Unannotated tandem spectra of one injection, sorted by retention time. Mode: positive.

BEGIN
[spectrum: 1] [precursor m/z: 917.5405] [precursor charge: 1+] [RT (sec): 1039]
M/Z & relative abundance \\
551.3743 & 75 \\
621.3250 & 35 \\
639.2727 & 999 \\
889.6118 & 156 \\
899.5389 & 914 \\
900.3989 & 28 \\
END

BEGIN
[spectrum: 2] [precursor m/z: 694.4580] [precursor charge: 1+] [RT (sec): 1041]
M/Z & relative abundance \\
184.0404 & 20 \\
454.5000 & 33 \\
553.5358 & 139 \\
658.6822 & 92 \\
675.8303 & 196 \\
676.8337 & 999 \\
677.5671 & 687 \\
END

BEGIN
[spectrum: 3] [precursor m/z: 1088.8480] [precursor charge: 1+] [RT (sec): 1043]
M/Z & relative abundance \\
1035.0084 & 23 \\
1052.9056 & 536 \\
1070.9209 & 999 \\
END

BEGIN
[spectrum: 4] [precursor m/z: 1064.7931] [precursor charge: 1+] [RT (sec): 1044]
M/Z & relative abundance \\
478.2878 & 25 \\
496.3817 & 29 \\
558.4290 & 34 \\
591.4873 & 39 \\
609.4534 & 367 \\
627.4188 & 999 \\
628.2615 & 25 \\
645.6174 & 33 \\
933.6689 & 52 \\
1046.8752 & 303 \\
1047.9307 & 24 \\
END

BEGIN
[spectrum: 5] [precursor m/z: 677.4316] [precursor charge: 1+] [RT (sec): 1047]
M/Z & relative abundance \\
184.0703 & 21 \\
415.2379 & 36 \\
471.2978 & 81 \\
522.5361 & 55 \\
536.6455 & 22 \\
565.4516 & 71 \\
603.4246 & 24 \\
621.4143 & 999 \\
658.7931 & 61 \\
659.5802 & 151 \\
END

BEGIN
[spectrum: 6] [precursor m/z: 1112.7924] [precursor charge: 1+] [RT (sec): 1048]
M/Z & relative abundance \\
629.4462 & 66 \\
643.3734 & 178 \\
647.5098 & 63 \\
661.4044 & 999 \\
675.4623 & 41 \\
766.8008 & 60 \\
947.8226 & 34 \\
1094.9692 & 209 \\
END

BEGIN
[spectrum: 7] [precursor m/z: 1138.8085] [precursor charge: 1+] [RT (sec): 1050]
M/Z & relative abundance \\
625.5243 & 41 \\
643.4280 & 175 \\
657.3343 & 20 \\
661.4734 & 999 \\
675.5515 & 58 \\
1120.9272 & 191 \\
1122.0386 & 27 \\
END

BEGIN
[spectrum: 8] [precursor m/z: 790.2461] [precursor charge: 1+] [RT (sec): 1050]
M/Z & relative abundance \\
110.1376 & 57 \\
114.1318 & 54 \\
132.1012 & 322 \\
165.0900 & 87 \\
169.0997 & 51 \\
184.0729 & 999 \\
220.9809 & 57 \\
344.8488 & 60 \\
374.8460 & 57 \\
422.3797 & 64 \\
437.1725 & 62 \\
514.4899 & 65 \\
772.5867 & 82 \\
END

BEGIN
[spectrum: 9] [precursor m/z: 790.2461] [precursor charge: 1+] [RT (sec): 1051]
M/Z & relative abundance \\
281.0766 & 126 \\
341.0217 & 56 \\
355.1291 & 84 \\
371.0978 & 157 \\
429.0550 & 307 \\
445.1673 & 152 \\
503.0736 & 553 \\
519.1026 & 106 \\
649.6453 & 48 \\
727.6101 & 40 \\
731.5792 & 44 \\
740.9960 & 721 \\
754.6573 & 92 \\
755.4451 & 258 \\
758.6838 & 40 \\
771.8748 & 324 \\
772.6982 & 999 \\
773.5253 & 47 \\
END

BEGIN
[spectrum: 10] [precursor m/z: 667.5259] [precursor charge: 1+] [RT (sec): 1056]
M/Z & relative abundance \\
211.1010 & 138 \\
267.2086 & 110 \\
269.2482 & 500 \\
285.1913 & 190 \\
303.2114 & 211 \\
365.2709 & 77 \\
379.3501 & 447 \\
397.3323 & 213 \\
410.4320 & 85 \\
439.2951 & 144 \\
457.3825 & 118 \\
495.4818 & 369 \\
513.5789 & 695 \\
543.2439 & 79 \\
593.5399 & 507 \\
631.5997 & 88 \\
648.7568 & 247 \\
649.6176 & 999 \\
END

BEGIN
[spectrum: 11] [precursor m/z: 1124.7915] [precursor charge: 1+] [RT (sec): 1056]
M/Z & relative abundance \\
592.3983 & 46 \\
625.3911 & 59 \\
629.4724 & 26 \\
643.3840 & 507 \\
647.3227 & 39 \\
661.3928 & 999 \\
679.4896 & 23 \\
941.7795 & 23 \\
959.7646 & 27 \\
1106.8081 & 211 \\
END

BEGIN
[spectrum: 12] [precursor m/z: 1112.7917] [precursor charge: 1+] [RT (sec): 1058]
M/Z & relative abundance \\
592.3645 & 46 \\
625.5588 & 51 \\
643.4097 & 425 \\
647.4872 & 21 \\
657.3931 & 89 \\
661.4091 & 999 \\
662.4619 & 23 \\
675.4079 & 179 \\
679.5334 & 28 \\
929.6913 & 22 \\
947.7816 & 30 \\
1094.7335 & 263 \\
END

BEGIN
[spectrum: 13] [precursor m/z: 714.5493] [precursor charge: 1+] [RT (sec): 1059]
M/Z & relative abundance \\
95.0852 & 34 \\
104.1066 & 218 \\
109.1011 & 31 \\
166.0631 & 36 \\
168.0780 & 42 \\
169.0266 & 21 \\
184.0730 & 999 \\
282.2798 & 25 \\
313.3290 & 26 \\
452.3126 & 63 \\
490.3238 & 30 \\
537.4800 & 23 \\
555.4933 & 52 \\
573.5023 & 58 \\
678.6113 & 55 \\
695.6371 & 22 \\
696.4016 & 21 \\
696.6355 & 48 \\
END

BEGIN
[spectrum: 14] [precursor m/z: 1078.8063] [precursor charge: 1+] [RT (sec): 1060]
M/Z & relative abundance \\
591.5257 & 24 \\
609.4071 & 177 \\
627.4074 & 999 \\
641.4818 & 34 \\
655.5375 & 22 \\
947.8795 & 24 \\
1060.7992 & 377 \\
1061.8800 & 59 \\
END

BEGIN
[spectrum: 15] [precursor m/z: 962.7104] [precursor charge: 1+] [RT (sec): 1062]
M/Z & relative abundance \\
381.2104 & 47 \\
529.5177 & 48 \\
547.5146 & 103 \\
564.9191 & 80 \\
565.5211 & 999 \\
566.2151 & 21 \\
755.4681 & 107 \\
944.9323 & 54 \\
945.7188 & 53 \\
END

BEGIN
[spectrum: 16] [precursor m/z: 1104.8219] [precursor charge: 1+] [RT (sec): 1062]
M/Z & relative abundance \\
591.3745 & 51 \\
609.4488 & 248 \\
627.4684 & 999 \\
628.3823 & 46 \\
641.5798 & 61 \\
1046.9247 & 340 \\
1068.8865 & 84 \\
1072.5934 & 35 \\
1086.9236 & 598 \\
END

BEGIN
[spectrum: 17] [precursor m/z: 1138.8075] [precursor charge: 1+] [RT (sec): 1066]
M/Z & relative abundance \\
116.1339 & 336 \\
201.1204 & 498 \\
414.2841 & 340 \\
427.0340 & 336 \\
447.2519 & 456 \\
478.4238 & 396 \\
481.5067 & 379 \\
520.5070 & 353 \\
542.0995 & 412 \\
547.4393 & 511 \\
601.7709 & 417 \\
615.3903 & 476 \\
632.5339 & 999 \\
643.3853 & 680 \\
702.1212 & 346 \\
762.4808 & 454 \\
802.9954 & 337 \\
1103.1556 & 392 \\
END

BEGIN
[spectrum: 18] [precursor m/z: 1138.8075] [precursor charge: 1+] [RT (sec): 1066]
M/Z & relative abundance \\
592.4547 & 49 \\
625.4798 & 71 \\
643.4265 & 493 \\
657.4715 & 132 \\
661.4224 & 999 \\
675.4174 & 283 \\
679.4680 & 28 \\
955.7087 & 22 \\
973.8881 & 35 \\
1080.9231 & 33 \\
1120.9385 & 304 \\
END

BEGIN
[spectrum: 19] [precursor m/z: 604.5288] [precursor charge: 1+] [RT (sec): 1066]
M/Z & relative abundance \\
135.1623 & 30 \\
149.1326 & 32 \\
163.0995 & 28 \\
247.2180 & 91 \\
265.1938 & 466 \\
266.1967 & 134 \\
321.2570 & 196 \\
322.3486 & 61 \\
473.4855 & 60 \\
491.4407 & 49 \\
529.5730 & 103 \\
530.5545 & 56 \\
532.4887 & 154 \\
550.4371 & 193 \\
568.5383 & 225 \\
585.5988 & 177 \\
586.5370 & 999 \\
587.4483 & 123 \\
END

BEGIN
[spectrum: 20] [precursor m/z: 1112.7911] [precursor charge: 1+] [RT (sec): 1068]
M/Z & relative abundance \\
592.3677 & 49 \\
625.3529 & 56 \\
629.4768 & 83 \\
643.4391 & 481 \\
647.4423 & 165 \\
657.4583 & 55 \\
661.4479 & 999 \\
675.4893 & 136 \\
679.6395 & 23 \\
766.7882 & 24 \\
947.8884 & 36 \\
1094.8464 & 248 \\
END

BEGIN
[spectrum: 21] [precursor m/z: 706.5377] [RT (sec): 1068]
M/Z & relative abundance \\
184.0001 & 999 \\
429.4035 & 23 \\
551.5826 & 31 \\
565.5188 & 160 \\
670.6179 & 39 \\
687.6483 & 95 \\
688.6655 & 291 \\
689.5167 & 623 \\
END

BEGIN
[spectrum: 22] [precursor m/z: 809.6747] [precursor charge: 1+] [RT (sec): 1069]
M/Z & relative abundance \\
184.0730 & 999 \\
184.9372 & 36 \\
185.0769 & 271 \\
186.0770 & 125 \\
195.2312 & 38 \\
233.9704 & 40 \\
255.2345 & 66 \\
274.7283 & 39 \\
321.1054 & 42 \\
490.9024 & 45 \\
525.3213 & 61 \\
607.8752 & 38 \\
640.3955 & 53 \\
693.5765 & 43 \\
791.6385 & 66 \\
END

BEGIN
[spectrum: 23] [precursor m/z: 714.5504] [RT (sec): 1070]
M/Z & relative abundance \\
104.1065 & 317 \\
168.0788 & 102 \\
184.0730 & 999 \\
300.2920 & 50 \\
302.2849 & 101 \\
303.2876 & 79 \\
348.2916 & 71 \\
349.2908 & 82 \\
452.3097 & 65 \\
490.3200 & 49 \\
537.4840 & 207 \\
555.4957 & 500 \\
572.5078 & 77 \\
573.5034 & 958 \\
660.5890 & 93 \\
678.6003 & 219 \\
696.4047 & 53 \\
696.6160 & 247 \\
END

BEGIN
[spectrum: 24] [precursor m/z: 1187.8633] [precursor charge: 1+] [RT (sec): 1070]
M/Z & relative abundance \\
615.5101 & 57 \\
678.4574 & 50 \\
762.6686 & 46 \\
763.6069 & 60 \\
787.5590 & 57 \\
890.9672 & 56 \\
909.5590 & 49 \\
1093.9070 & 55 \\
1114.1083 & 46 \\
1119.8820 & 76 \\
1129.8765 & 56 \\
1142.0380 & 53 \\
1145.0906 & 45 \\
1151.7836 & 104 \\
1155.9891 & 78 \\
1160.3705 & 44 \\
1169.9160 & 999 \\
1170.8918 & 164 \\
END

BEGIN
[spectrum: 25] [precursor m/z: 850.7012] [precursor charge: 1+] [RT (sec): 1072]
M/Z & relative abundance \\
481.7743 & 32 \\
540.5457 & 24 \\
595.7938 & 25 \\
634.4850 & 49 \\
668.6412 & 24 \\
696.6719 & 84 \\
728.9779 & 43 \\
789.9451 & 28 \\
790.7659 & 41 \\
792.5408 & 57 \\
814.7984 & 175 \\
815.7332 & 25 \\
818.5546 & 41 \\
822.5932 & 48 \\
832.6470 & 999 \\
833.6573 & 168 \\
841.7358 & 30 \\
850.6909 & 928 \\
END

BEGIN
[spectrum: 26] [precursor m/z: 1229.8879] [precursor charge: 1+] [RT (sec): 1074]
M/Z & relative abundance \\
624.3754 & 97 \\
693.5451 & 76 \\
728.9397 & 258 \\
729.6940 & 134 \\
743.4088 & 72 \\
760.8281 & 103 \\
1013.8189 & 73 \\
1064.7461 & 74 \\
1083.6207 & 115 \\
1084.7900 & 107 \\
1160.6407 & 78 \\
1166.8190 & 74 \\
1185.8677 & 96 \\
1193.9824 & 101 \\
1210.6342 & 69 \\
1211.3544 & 76 \\
1212.0021 & 771 \\
1229.8782 & 999 \\
END

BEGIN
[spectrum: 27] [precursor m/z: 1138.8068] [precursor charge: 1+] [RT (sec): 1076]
M/Z & relative abundance \\
130.9353 & 42 \\
164.1652 & 51 \\
222.9964 & 45 \\
246.1461 & 42 \\
290.1187 & 44 \\
290.7083 & 52 \\
383.2382 & 52 \\
488.3828 & 44 \\
547.4460 & 128 \\
632.5270 & 130 \\
643.3741 & 65 \\
675.9536 & 53 \\
723.8584 & 47 \\
741.0966 & 49 \\
789.8123 & 49 \\
827.0784 & 60 \\
1128.0912 & 56 \\
1138.8077 & 999 \\
END

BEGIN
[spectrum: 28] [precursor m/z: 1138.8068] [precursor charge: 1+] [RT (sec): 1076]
M/Z & relative abundance \\
592.4738 & 52 \\
625.4876 & 88 \\
643.3824 & 506 \\
657.4711 & 35 \\
661.4160 & 999 \\
662.2871 & 23 \\
675.5435 & 49 \\
679.4291 & 28 \\
973.7847 & 37 \\
1080.8685 & 77 \\
1102.8905 & 22 \\
1120.8311 & 288 \\
END

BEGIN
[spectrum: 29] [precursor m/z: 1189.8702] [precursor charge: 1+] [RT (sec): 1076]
M/Z & relative abundance \\
604.9521 & 48 \\
725.6251 & 50 \\
768.8597 & 44 \\
911.5985 & 92 \\
1076.9149 & 43 \\
1113.8337 & 41 \\
1125.9185 & 172 \\
1126.8667 & 65 \\
1131.7405 & 107 \\
1136.4243 & 57 \\
1145.0486 & 44 \\
1145.9006 & 45 \\
1153.9327 & 179 \\
1157.9304 & 81 \\
1171.2570 & 130 \\
1171.8662 & 999 \\
1172.8346 & 90 \\
1173.5585 & 48 \\
END

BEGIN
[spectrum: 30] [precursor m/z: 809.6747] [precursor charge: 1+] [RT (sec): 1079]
M/Z & relative abundance \\
124.9989 & 26 \\
184.0729 & 999 \\
185.0764 & 340 \\
186.0771 & 226 \\
END

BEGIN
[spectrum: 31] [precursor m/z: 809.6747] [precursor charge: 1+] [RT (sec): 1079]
M/Z & relative abundance \\
184.0666 & 222 \\
185.0892 & 42 \\
186.1101 & 59 \\
427.1987 & 46 \\
616.5198 & 35 \\
696.6068 & 508 \\
707.6292 & 78 \\
728.7720 & 155 \\
735.5387 & 26 \\
741.5931 & 25 \\
749.6271 & 58 \\
751.8754 & 49 \\
763.7798 & 28 \\
765.8176 & 31 \\
773.7086 & 114 \\
777.7505 & 90 \\
791.6578 & 999 \\
792.6057 & 149 \\
END

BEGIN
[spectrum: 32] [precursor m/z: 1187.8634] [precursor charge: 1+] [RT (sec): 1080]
M/Z & relative abundance \\
643.3433 & 32 \\
645.4771 & 53 \\
662.3284 & 191 \\
663.5479 & 136 \\
664.5107 & 96 \\
729.6551 & 39 \\
909.5613 & 40 \\
1111.7581 & 45 \\
1118.6841 & 61 \\
1119.9628 & 37 \\
1124.8334 & 37 \\
1128.8879 & 122 \\
1129.8816 & 219 \\
1133.8881 & 34 \\
1152.1365 & 101 \\
1169.9316 & 548 \\
1170.9404 & 100 \\
1187.8627 & 999 \\
END

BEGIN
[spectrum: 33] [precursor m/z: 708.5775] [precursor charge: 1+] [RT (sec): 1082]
M/Z & relative abundance \\
184.0352 & 211 \\
185.0322 & 42 \\
236.0698 & 22 \\
391.3432 & 29 \\
409.4810 & 31 \\
454.4019 & 369 \\
472.4033 & 999 \\
473.3804 & 38 \\
567.5113 & 60 \\
689.6464 & 61 \\
690.6597 & 138 \\
691.6005 & 24 \\
END

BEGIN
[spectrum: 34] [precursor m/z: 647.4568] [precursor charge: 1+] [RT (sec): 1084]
M/Z & relative abundance \\
339.2571 & 150 \\
395.3090 & 71 \\
401.2586 & 42 \\
535.3765 & 158 \\
563.4382 & 46 \\
591.4200 & 999 \\
619.5076 & 168 \\
629.5691 & 65 \\
END

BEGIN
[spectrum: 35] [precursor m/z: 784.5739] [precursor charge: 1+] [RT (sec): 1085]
M/Z & relative abundance \\
183.9600 & 999 \\
184.9816 & 320 \\
186.0870 & 108 \\
594.6253 & 35 \\
766.6055 & 93 \\
END

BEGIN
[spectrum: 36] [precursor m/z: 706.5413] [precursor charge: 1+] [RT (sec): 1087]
M/Z & relative abundance \\
164.9691 & 27 \\
183.9936 & 999 \\
364.3539 & 36 \\
423.2507 & 21 \\
429.3181 & 77 \\
550.5185 & 22 \\
551.6345 & 56 \\
631.7352 & 22 \\
687.6083 & 72 \\
688.8776 & 357 \\
689.5231 & 975 \\
690.2914 & 30 \\
END

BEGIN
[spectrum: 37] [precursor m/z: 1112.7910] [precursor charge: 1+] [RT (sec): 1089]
M/Z & relative abundance \\
592.4821 & 37 \\
625.5140 & 52 \\
643.4416 & 474 \\
661.4365 & 999 \\
679.4941 & 20 \\
929.7635 & 23 \\
947.8705 & 39 \\
1094.9172 & 227 \\
END

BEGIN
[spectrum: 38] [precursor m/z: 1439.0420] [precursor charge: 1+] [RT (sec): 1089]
M/Z & relative abundance \\
1263.0911 & 999 \\
1264.0988 & 905 \\
END

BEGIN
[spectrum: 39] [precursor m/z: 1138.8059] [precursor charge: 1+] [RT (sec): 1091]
M/Z & relative abundance \\
592.3666 & 52 \\
625.4244 & 56 \\
643.3879 & 502 \\
657.5200 & 42 \\
661.4020 & 999 \\
675.3800 & 60 \\
955.7878 & 23 \\
973.7636 & 44 \\
1120.9509 & 179 \\
END

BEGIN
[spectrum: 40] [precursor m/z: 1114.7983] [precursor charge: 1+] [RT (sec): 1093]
M/Z & relative abundance \\
593.4142 & 55 \\
626.5657 & 53 \\
627.5083 & 32 \\
643.3566 & 233 \\
644.4329 & 475 \\
645.5195 & 260 \\
661.4421 & 356 \\
662.4459 & 999 \\
663.4558 & 699 \\
680.4736 & 35 \\
804.6315 & 35 \\
931.8099 & 40 \\
948.9327 & 34 \\
949.8864 & 45 \\
1001.8685 & 52 \\
1046.7767 & 42 \\
1078.8319 & 49 \\
1096.8447 & 546 \\
END

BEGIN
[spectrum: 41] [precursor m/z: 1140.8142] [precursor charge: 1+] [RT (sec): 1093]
M/Z & relative abundance \\
593.4167 & 53 \\
594.4640 & 37 \\
625.5135 & 31 \\
626.4118 & 61 \\
627.3694 & 39 \\
643.5074 & 303 \\
644.4443 & 486 \\
645.4236 & 366 \\
657.4817 & 33 \\
658.5071 & 40 \\
661.4504 & 546 \\
662.4504 & 999 \\
663.4161 & 690 \\
675.6190 & 40 \\
676.7109 & 43 \\
677.5819 & 31 \\
975.8740 & 42 \\
1122.8364 & 542 \\
END

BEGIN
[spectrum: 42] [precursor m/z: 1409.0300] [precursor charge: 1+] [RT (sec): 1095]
M/Z & relative abundance \\
1233.1107 & 999 \\
1234.1206 & 911 \\
END

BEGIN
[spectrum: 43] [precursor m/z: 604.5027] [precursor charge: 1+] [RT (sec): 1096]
M/Z & relative abundance \\
199.1941 & 64 \\
227.1245 & 246 \\
247.2297 & 65 \\
255.1893 & 370 \\
265.2080 & 293 \\
266.1804 & 61 \\
283.2011 & 86 \\
321.3339 & 108 \\
375.2699 & 506 \\
376.2633 & 478 \\
475.1575 & 62 \\
544.6132 & 326 \\
545.4985 & 151 \\
568.5451 & 91 \\
569.5540 & 92 \\
585.6050 & 167 \\
586.5376 & 999 \\
587.5241 & 550 \\
END

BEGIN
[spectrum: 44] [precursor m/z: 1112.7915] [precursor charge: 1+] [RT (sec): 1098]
M/Z & relative abundance \\
592.3727 & 50 \\
625.3723 & 41 \\
643.3566 & 489 \\
661.3990 & 999 \\
947.6487 & 26 \\
1076.8301 & 20 \\
1094.7734 & 216 \\
END

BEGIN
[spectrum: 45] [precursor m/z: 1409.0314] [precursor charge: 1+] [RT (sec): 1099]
M/Z & relative abundance \\
1233.0822 & 123 \\
1234.1288 & 999 \\
1235.1143 & 613 \\
1236.0854 & 165 \\
END

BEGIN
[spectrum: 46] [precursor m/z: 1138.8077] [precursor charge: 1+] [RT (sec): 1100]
M/Z & relative abundance \\
592.3032 & 38 \\
625.4291 & 53 \\
629.4912 & 31 \\
643.4020 & 504 \\
647.3597 & 77 \\
657.5005 & 23 \\
661.3821 & 999 \\
675.3943 & 56 \\
955.7341 & 26 \\
973.8806 & 33 \\
1120.8636 & 241 \\
END

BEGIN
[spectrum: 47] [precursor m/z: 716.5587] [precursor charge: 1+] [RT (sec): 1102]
M/Z & relative abundance \\
184.0023 & 844 \\
554.5239 & 328 \\
561.4882 & 999 \\
562.1081 & 33 \\
574.5334 & 21 \\
575.5432 & 74 \\
680.6522 & 55 \\
697.7452 & 143 \\
698.6351 & 536 \\
699.5287 & 34 \\
END

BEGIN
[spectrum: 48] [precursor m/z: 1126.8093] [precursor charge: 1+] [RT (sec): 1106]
M/Z & relative abundance \\
592.3578 & 43 \\
625.4427 & 70 \\
643.4000 & 477 \\
657.5104 & 95 \\
661.3956 & 999 \\
675.3799 & 173 \\
804.5281 & 53 \\
943.7453 & 25 \\
995.9088 & 21 \\
1013.8776 & 54 \\
1082.8206 & 40 \\
1090.8561 & 24 \\
1108.8707 & 327 \\
1110.0277 & 25 \\
END

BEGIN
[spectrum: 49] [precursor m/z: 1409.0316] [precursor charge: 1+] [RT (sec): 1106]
M/Z & relative abundance \\
1233.0806 & 999 \\
1234.0698 & 987 \\
END

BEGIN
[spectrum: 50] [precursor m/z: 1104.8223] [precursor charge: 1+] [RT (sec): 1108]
M/Z & relative abundance \\
558.4681 & 53 \\
591.4406 & 56 \\
609.3994 & 425 \\
627.4106 & 999 \\
628.1993 & 26 \\
645.4974 & 23 \\
955.7990 & 24 \\
973.8369 & 62 \\
1086.8466 & 216 \\
1104.8241 & 245 \\
END

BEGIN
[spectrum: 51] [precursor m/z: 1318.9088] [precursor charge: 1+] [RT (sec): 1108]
M/Z & relative abundance \\
601.6116 & 136 \\
607.7363 & 146 \\
667.7997 & 131 \\
891.7933 & 251 \\
905.8358 & 147 \\
957.7768 & 140 \\
1019.0359 & 231 \\
1062.7888 & 128 \\
1091.9724 & 125 \\
1118.8933 & 161 \\
1156.8011 & 127 \\
1158.9706 & 188 \\
1248.3716 & 264 \\
1259.2285 & 181 \\
1264.5695 & 135 \\
1283.0342 & 184 \\
1286.7319 & 192 \\
1301.0996 & 999 \\
END

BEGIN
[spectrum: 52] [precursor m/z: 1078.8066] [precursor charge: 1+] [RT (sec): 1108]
M/Z & relative abundance \\
173.1280 & 341 \\
183.1129 & 168 \\
201.1228 & 371 \\
296.1960 & 311 \\
310.2120 & 181 \\
314.2072 & 370 \\
397.2435 & 323 \\
409.2751 & 152 \\
424.4151 & 393 \\
452.4094 & 324 \\
478.3008 & 239 \\
496.3112 & 346 \\
521.4294 & 803 \\
591.3834 & 432 \\
606.5183 & 754 \\
609.3951 & 999 \\
627.4073 & 237 \\
634.5140 & 235 \\
END

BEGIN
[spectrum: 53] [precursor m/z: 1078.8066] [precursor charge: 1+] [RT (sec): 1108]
M/Z & relative abundance \\
478.2751 & 22 \\
558.3814 & 44 \\
591.4287 & 34 \\
609.4027 & 392 \\
627.3948 & 999 \\
645.4449 & 27 \\
929.7928 & 38 \\
947.8795 & 39 \\
1060.7913 & 236 \\
1078.8186 & 44 \\
END

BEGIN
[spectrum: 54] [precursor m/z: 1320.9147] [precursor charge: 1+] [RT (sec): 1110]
M/Z & relative abundance \\
533.3334 & 108 \\
613.7930 & 120 \\
672.2070 & 123 \\
802.7039 & 143 \\
889.8591 & 122 \\
910.7919 & 143 \\
925.9569 & 119 \\
1042.6388 & 134 \\
1053.8842 & 141 \\
1127.1305 & 103 \\
1181.8427 & 111 \\
1202.0200 & 107 \\
1206.7139 & 154 \\
1261.0073 & 129 \\
1284.9836 & 211 \\
1303.1385 & 960 \\
1303.8037 & 151 \\
1320.8967 & 999 \\
END

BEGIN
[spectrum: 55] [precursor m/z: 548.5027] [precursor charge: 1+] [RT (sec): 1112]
M/Z & relative abundance \\
259.1921 & 170 \\
272.2190 & 134 \\
276.2306 & 148 \\
277.1956 & 83 \\
294.2425 & 59 \\
310.2291 & 54 \\
314.2148 & 30 \\
368.2888 & 217 \\
518.4744 & 91 \\
530.5090 & 999 \\
548.5081 & 54 \\
END

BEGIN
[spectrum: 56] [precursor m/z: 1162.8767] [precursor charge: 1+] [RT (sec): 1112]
M/Z & relative abundance \\
173.1278 & 140 \\
239.9967 & 130 \\
314.2036 & 210 \\
345.9276 & 131 \\
397.2409 & 146 \\
450.4275 & 199 \\
478.2975 & 156 \\
496.3098 & 269 \\
547.4448 & 496 \\
591.3870 & 485 \\
609.3951 & 999 \\
627.4001 & 228 \\
658.2277 & 149 \\
660.5347 & 317 \\
741.1071 & 142 \\
813.6628 & 153 \\
856.6301 & 136 \\
999.6282 & 138 \\
END

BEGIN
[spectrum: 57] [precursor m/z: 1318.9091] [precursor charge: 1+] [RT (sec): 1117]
M/Z & relative abundance \\
501.7966 & 806 \\
545.7734 & 343 \\
551.4655 & 372 \\
679.6234 & 338 \\
707.5305 & 358 \\
775.9670 & 415 \\
805.4944 & 275 \\
853.7163 & 999 \\
855.8940 & 361 \\
1028.1138 & 600 \\
1037.7380 & 351 \\
1124.7576 & 269 \\
1198.1631 & 344 \\
1205.7520 & 473 \\
1235.4830 & 493 \\
1258.7230 & 622 \\
1261.2357 & 326 \\
1301.0884 & 633 \\
END

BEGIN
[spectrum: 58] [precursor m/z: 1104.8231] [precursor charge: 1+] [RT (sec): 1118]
M/Z & relative abundance \\
558.5397 & 41 \\
591.4389 & 51 \\
609.4449 & 497 \\
627.4479 & 999 \\
628.0538 & 34 \\
645.5583 & 26 \\
955.7274 & 27 \\
973.8684 & 49 \\
1086.8534 & 209 \\
END

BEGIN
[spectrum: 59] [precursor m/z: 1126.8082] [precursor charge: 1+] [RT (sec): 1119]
M/Z & relative abundance \\
592.3801 & 35 \\
625.4329 & 70 \\
643.4007 & 507 \\
661.3704 & 999 \\
662.0580 & 24 \\
675.4313 & 23 \\
961.8282 & 31 \\
1108.8191 & 196 \\
END

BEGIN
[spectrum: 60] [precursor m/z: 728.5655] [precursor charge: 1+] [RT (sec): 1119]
M/Z & relative abundance \\
95.0848 & 29 \\
104.1066 & 47 \\
109.1005 & 32 \\
121.1006 & 30 \\
124.9994 & 26 \\
168.0776 & 47 \\
184.0729 & 999 \\
490.3702 & 22 \\
551.5023 & 41 \\
569.5116 & 56 \\
587.5203 & 50 \\
END

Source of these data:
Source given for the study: soil microbial community
Mass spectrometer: LTQ Orbitrap Velos Pro
Study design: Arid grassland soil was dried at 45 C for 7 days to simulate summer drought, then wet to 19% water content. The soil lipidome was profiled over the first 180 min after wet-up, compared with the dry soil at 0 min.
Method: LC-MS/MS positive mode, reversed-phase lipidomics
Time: 90 min after wet-up
Material: arid grassland soil
Treatment: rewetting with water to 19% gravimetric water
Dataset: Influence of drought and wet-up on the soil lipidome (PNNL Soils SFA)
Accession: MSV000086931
